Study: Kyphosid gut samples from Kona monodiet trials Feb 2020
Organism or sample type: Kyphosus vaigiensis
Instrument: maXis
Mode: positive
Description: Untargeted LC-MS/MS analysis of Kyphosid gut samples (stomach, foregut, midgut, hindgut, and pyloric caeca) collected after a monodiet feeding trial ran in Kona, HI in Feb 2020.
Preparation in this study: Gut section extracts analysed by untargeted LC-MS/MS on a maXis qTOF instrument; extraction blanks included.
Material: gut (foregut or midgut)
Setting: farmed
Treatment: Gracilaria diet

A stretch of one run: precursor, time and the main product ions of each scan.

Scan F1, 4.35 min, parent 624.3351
[331.954 (2) | 351.962 (1) | 393.973 (2) | 413.977 (2) | 415.974 (2) | 455.989 (2) | 475.994 (3) | 477.990 (4) | 540.006 (13) | 541.009 (1) | 558.016 (4) | 622.029 (100)]

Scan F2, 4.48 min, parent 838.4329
[229.119 (10) | 233.129 (49) | 234.132 (8) | 261.124 (71) | 262.127 (9) | 374.208 (42) | 375.211 (11) | 394.197 (10) | 417.251 (13) | 445.247 (16) | 489.236 (52) | 490.237 (14) | 558.327 (15) | 559.332 (9) | 654.313 (100) | 655.316 (46) | 673.354 (8) | 838.430 (23)]

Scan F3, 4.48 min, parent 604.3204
[86.096 (7) | 104.051 (4) | 143.116 (2) | 172.120 (4) | 183.148 (3) | 199.182 (4) | 211.142 (4) | 217.137 (50) | 218.140 (8) | 219.139 (3) | 245.133 (22) | 246.133 (4) | 247.112 (100) | 248.114 (10) | 249.112 (5) | 272.161 (3) | 358.215 (5) | 360.195 (4)]

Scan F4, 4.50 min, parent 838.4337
[229.119 (11) | 233.129 (65) | 261.124 (91) | 262.128 (12) | 282.182 (13) | 332.162 (9) | 374.208 (45) | 375.212 (10) | 394.199 (10) | 417.251 (11) | 445.245 (20) | 489.236 (55) | 490.239 (14) | 558.328 (17) | 654.313 (100) | 655.316 (44) | 656.322 (9) | 838.432 (20)]

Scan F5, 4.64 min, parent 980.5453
[120.080 (9) | 171.112 (10) | 199.108 (22) | 199.180 (9) | 227.177 (10) | 239.103 (9) | 318.182 (18) | 329.226 (10) | 344.197 (13) | 403.270 (11) | 408.180 (16) | 431.268 (22) | 437.203 (100) | 438.207 (35) | 507.246 (10) | 516.354 (15) | 544.348 (13) | 980.546 (55)]

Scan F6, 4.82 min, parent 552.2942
[86.097 (6) | 104.107 (33) | 105.110 (1) | 125.000 (4) | 137.059 (2) | 184.074 (100) | 185.076 (4) | 258.112 (5) | 277.185 (2) | 355.049 (1) | 377.235 (2) | 534.279 (8) | 535.291 (3) | 549.394 (1) | 552.290 (37)]

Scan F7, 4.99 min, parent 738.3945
[86.095 (6) | 120.081 (7) | 173.128 (11) | 201.124 (5) | 211.144 (3) | 215.139 (100) | 216.143 (16) | 229.120 (2) | 244.091 (3) | 247.145 (4) | 314.210 (3) | 328.224 (6) | 357.180 (3) | 362.172 (2) | 375.137 (4) | 429.238 (3) | 490.165 (4) | 688.328 (2)]

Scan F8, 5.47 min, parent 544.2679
[461.327 (2) | 462.323 (1) | 542.252 (3) | 544.269 (100)]

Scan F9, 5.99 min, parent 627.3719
[104.106 (3) | 161.132 (3) | 175.149 (3) | 191.145 (4) | 313.295 (3) | 331.298 (21) | 332.303 (10) | 359.295 (100) | 360.297 (21) | 361.297 (3) | 433.331 (24) | 434.336 (7) | 542.000 (3) | 569.285 (4) | 624.034 (27) | 625.026 (6)]

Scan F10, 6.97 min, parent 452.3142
[84.081 (2) | 98.983 (4) | 120.082 (2) | 149.026 (3) | 155.011 (5) | 166.054 (9) | 280.302 (100) | 281.304 (25) | 282.309 (2) | 298.312 (28) | 299.312 (8) | 378.278 (7) | 379.284 (2) | 388.285 (11) | 389.294 (2) | 434.305 (5) | 435.190 (2) | 452.311 (9)]

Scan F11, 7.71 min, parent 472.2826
[188.070 (19) | 189.076 (2) | 325.212 (5) | 347.195 (5) | 472.282 (100)]

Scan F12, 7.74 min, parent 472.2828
[188.069 (23) | 209.080 (10) | 347.194 (14) | 472.282 (100)]

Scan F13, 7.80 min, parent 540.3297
[98.985 (6) | 155.009 (18) | 173.023 (8) | 184.074 (7) | 200.951 (21) | 256.262 (5) | 311.293 (7) | 347.195 (16) | 355.280 (7) | 355.321 (100) | 356.326 (19) | 368.317 (11) | 480.252 (14) | 481.245 (8) | 537.302 (12) | 538.302 (9)]

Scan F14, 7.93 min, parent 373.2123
[123.079 (5) | 179.143 (13) | 266.288 (7) | 373.213 (100)]

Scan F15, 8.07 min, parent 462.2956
[137.055 (3) | 195.002 (3) | 299.062 (3) | 339.291 (10) | 459.253 (4) | 459.362 (5) | 462.295 (100)]

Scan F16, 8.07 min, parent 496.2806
[104.106 (8) | 116.010 (6) | 137.058 (5) | 184.074 (21) | 186.081 (4) | 188.072 (4) | 307.188 (14) | 308.188 (4) | 318.243 (5) | 393.230 (6) | 494.282 (5) | 496.280 (100)]

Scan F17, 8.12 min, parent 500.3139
[83.061 (5) | 104.107 (5) | 181.084 (4) | 184.073 (6) | 188.066 (8) | 307.190 (5) | 375.230 (7) | 430.368 (12) | 497.286 (11) | 497.343 (5) | 498.281 (8) | 500.315 (100)]

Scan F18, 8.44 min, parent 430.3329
[109.104 (8) | 120.080 (100) | 121.085 (16) | 149.061 (6) | 156.998 (5) | 166.088 (41) | 184.890 (5)]

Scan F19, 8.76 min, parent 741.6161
[93.068 (1) | 116.071 (6) | 135.116 (1) | 184.074 (5) | 265.254 (2) | 334.311 (1) | 336.329 (1) | 337.330 (1) | 378.303 (3) | 380.317 (44) | 381.321 (13) | 382.329 (1) | 398.330 (2) | 399.330 (1) | 439.391 (9) | 440.390 (4) | 739.606 (1) | 741.615 (100)]

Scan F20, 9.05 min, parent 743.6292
[95.085 (1) | 116.070 (9) | 135.116 (2) | 184.073 (5) | 184.888 (1) | 265.255 (2) | 336.334 (2) | 347.098 (1) | 378.304 (1) | 380.317 (56) | 381.321 (13) | 382.325 (2) | 398.329 (2) | 399.334 (1) | 439.391 (12) | 440.394 (3) | 741.614 (33) | 743.628 (100)]

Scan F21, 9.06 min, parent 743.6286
[116.070 (9) | 184.073 (5) | 247.240 (1) | 265.254 (4) | 266.260 (1) | 334.312 (2) | 336.324 (1) | 378.298 (2) | 380.316 (56) | 381.320 (16) | 382.323 (1) | 398.331 (2) | 399.327 (1) | 439.390 (12) | 440.394 (3) | 441.395 (1) | 741.613 (28) | 743.629 (100)]

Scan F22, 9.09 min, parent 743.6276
[116.071 (8) | 175.144 (1) | 184.074 (4) | 203.177 (1) | 265.252 (3) | 282.282 (1) | 334.311 (1) | 336.330 (2) | 337.333 (1) | 380.317 (57) | 381.320 (12) | 382.324 (2) | 398.326 (1) | 399.331 (1) | 439.389 (13) | 440.394 (5) | 741.615 (17) | 743.628 (100)]

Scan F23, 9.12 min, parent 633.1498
[145.050 (2) | 225.055 (2) | 357.072 (4) | 633.148 (100)]

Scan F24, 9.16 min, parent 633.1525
[184.889 (7) | 264.267 (4) | 357.063 (3) | 633.149 (100)]

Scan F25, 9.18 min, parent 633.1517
[127.041 (2) | 145.049 (4) | 286.005 (2) | 356.070 (3) | 357.069 (3) | 631.455 (3) | 633.150 (100)]

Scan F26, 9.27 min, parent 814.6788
[184.073 (50) | 252.269 (19) | 264.269 (100) | 265.271 (21) | 282.279 (11) | 284.814 (6) | 370.369 (5) | 604.603 (10) | 605.606 (5) | 616.603 (33) | 617.607 (20) | 618.613 (9) | 619.619 (4) | 634.617 (22) | 635.614 (14) | 636.623 (5) | 796.665 (12) | 797.662 (6)]

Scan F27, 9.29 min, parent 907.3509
[283.021 (1) | 284.813 (1) | 515.192 (1) | 738.540 (1) | 741.608 (1) | 743.627 (2) | 837.674 (1) | 907.350 (100)]

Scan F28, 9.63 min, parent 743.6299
[116.070 (6) | 184.074 (16) | 190.902 (4) | 380.317 (46) | 381.318 (18) | 382.325 (7) | 398.327 (3) | 439.391 (9) | 440.394 (4) | 741.560 (4) | 741.613 (34) | 743.628 (100)]

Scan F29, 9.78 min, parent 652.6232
[252.270 (23) | 264.270 (100) | 265.272 (27) | 282.281 (45) | 283.285 (14) | 300.293 (35) | 301.293 (7) | 318.303 (16) | 602.590 (5) | 614.589 (3) | 616.608 (9) | 617.605 (4) | 632.600 (5) | 634.613 (46) | 635.617 (22) | 636.616 (4) | 638.607 (9) | 652.625 (12)]

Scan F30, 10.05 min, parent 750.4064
[190.906 (2) | 284.816 (2) | 693.358 (2) | 695.346 (2) | 709.380 (100) | 710.384 (45) | 711.382 (46) | 712.382 (19) | 713.381 (3)]

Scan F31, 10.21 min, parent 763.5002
[184.073 (12) | 189.095 (3) | 265.148 (2) | 509.276 (17) | 510.278 (4) | 587.459 (4) | 594.520 (3) | 763.499 (100)]

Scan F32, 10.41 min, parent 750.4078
[190.902 (4) | 311.261 (3) | 495.298 (13) | 496.296 (3) | 693.355 (3) | 709.382 (100) | 710.383 (41) | 711.380 (52) | 712.382 (16) | 713.386 (4) | 748.574 (4)]

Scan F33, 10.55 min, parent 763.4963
[184.072 (3) | 190.901 (4) | 311.257 (3) | 481.280 (3) | 509.273 (19) | 510.277 (6) | 511.278 (3) | 587.460 (4) | 588.475 (3) | 763.497 (100)]

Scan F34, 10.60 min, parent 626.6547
[190.902 (20) | 269.937 (5) | 353.963 (6) | 414.984 (4) | 415.969 (4) | 455.991 (4) | 456.991 (9) | 475.992 (5) | 478.987 (5) | 479.993 (7) | 540.014 (4) | 541.005 (19) | 542.013 (9) | 559.024 (5) | 622.050 (4) | 623.033 (100) | 624.035 (85) | 625.038 (7)]

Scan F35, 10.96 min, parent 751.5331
[123.042 (2) | 311.261 (1) | 313.275 (1) | 347.099 (3) | 473.311 (1) | 495.294 (14) | 496.295 (6) | 497.311 (8) | 498.313 (3) | 749.515 (4) | 751.532 (100)]

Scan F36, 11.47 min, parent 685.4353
[685.435 (100)]

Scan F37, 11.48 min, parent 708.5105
[158.964 (9) | 200.953 (53) | 216.921 (7) | 226.953 (13) | 336.934 (8) | 439.206 (15) | 495.268 (81) | 496.270 (44) | 551.329 (97) | 552.333 (30) | 553.336 (8) | 607.391 (100) | 608.396 (39) | 609.397 (11) | 639.494 (9) | 663.454 (68) | 664.455 (36) | 708.510 (9)]

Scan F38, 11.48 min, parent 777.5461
[158.964 (7) | 162.050 (4) | 200.952 (27) | 226.955 (20) | 336.928 (7) | 362.924 (4) | 495.293 (7) | 523.325 (6) | 777.548 (100)]

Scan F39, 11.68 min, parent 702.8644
[90.977 (5) | 158.964 (25) | 162.054 (2) | 226.952 (100) | 227.960 (5) | 228.955 (4) | 294.938 (4) | 362.925 (14) | 430.915 (6) | 699.577 (2)]

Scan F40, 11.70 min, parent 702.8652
[90.976 (5) | 158.964 (23) | 162.051 (3) | 200.954 (2) | 226.952 (100) | 227.955 (4) | 294.940 (5) | 298.029 (1) | 362.926 (16) | 363.929 (2) | 430.916 (5) | 700.619 (2)]

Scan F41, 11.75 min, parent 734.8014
[90.976 (9) | 158.964 (31) | 200.954 (2) | 226.952 (100) | 227.954 (3) | 228.956 (2) | 270.977 (2) | 294.941 (5) | 362.926 (12) | 430.914 (5) | 566.880 (2) | 667.528 (4) | 668.534 (3) | 673.506 (4) | 691.515 (3)]

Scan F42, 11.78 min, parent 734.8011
[90.976 (10) | 158.964 (28) | 226.952 (100) | 227.955 (2) | 228.958 (2) | 294.940 (9) | 362.926 (11) | 430.912 (2) | 665.506 (3) | 667.521 (5) | 668.535 (2) | 673.497 (2) | 691.511 (2)]

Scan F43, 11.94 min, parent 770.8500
[90.976 (5) | 158.964 (19) | 200.952 (1) | 226.952 (100) | 227.955 (4) | 228.959 (1) | 294.942 (4) | 298.025 (1) | 362.926 (24) | 363.923 (1) | 364.931 (1) | 430.914 (13) | 498.895 (1) | 566.883 (1) | 700.615 (1) | 706.631 (1)]

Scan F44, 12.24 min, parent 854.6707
[90.976 (3) | 158.964 (10) | 200.950 (2) | 226.952 (34) | 294.940 (4) | 312.047 (2) | 352.897 (2) | 362.924 (6) | 378.908 (3) | 379.922 (4) | 430.912 (5) | 850.649 (3) | 851.668 (3) | 852.646 (10) | 854.668 (100)]

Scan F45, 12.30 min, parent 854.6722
[90.976 (2) | 158.966 (3) | 200.955 (2) | 216.927 (3) | 226.952 (31) | 243.943 (2) | 347.091 (2) | 352.903 (2) | 362.924 (7) | 430.913 (6) | 678.640 (2) | 851.493 (4) | 852.657 (4) | 854.669 (100)]

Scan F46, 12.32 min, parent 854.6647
[90.976 (2) | 158.965 (2) | 200.956 (2) | 216.925 (3) | 226.951 (17) | 352.894 (1) | 362.925 (3) | 379.913 (2) | 420.890 (2) | 430.918 (4) | 678.638 (2) | 851.497 (4) | 852.502 (2) | 852.651 (4) | 854.671 (100)]

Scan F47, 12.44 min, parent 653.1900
[90.976 (19) | 158.964 (58) | 174.953 (20) | 200.953 (100) | 226.953 (88) | 242.939 (16) | 268.939 (5) | 310.927 (17) | 336.928 (48) | 347.095 (31) | 348.098 (7) | 362.927 (7) | 378.911 (9) | 404.913 (26) | 430.910 (9) | 472.900 (18) | 540.890 (6) | 653.190 (88)]

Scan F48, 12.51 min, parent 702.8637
[90.976 (7) | 158.964 (26) | 226.953 (100) | 227.956 (5) | 228.959 (1) | 294.940 (4) | 362.927 (16) | 363.927 (1) | 430.913 (5)]
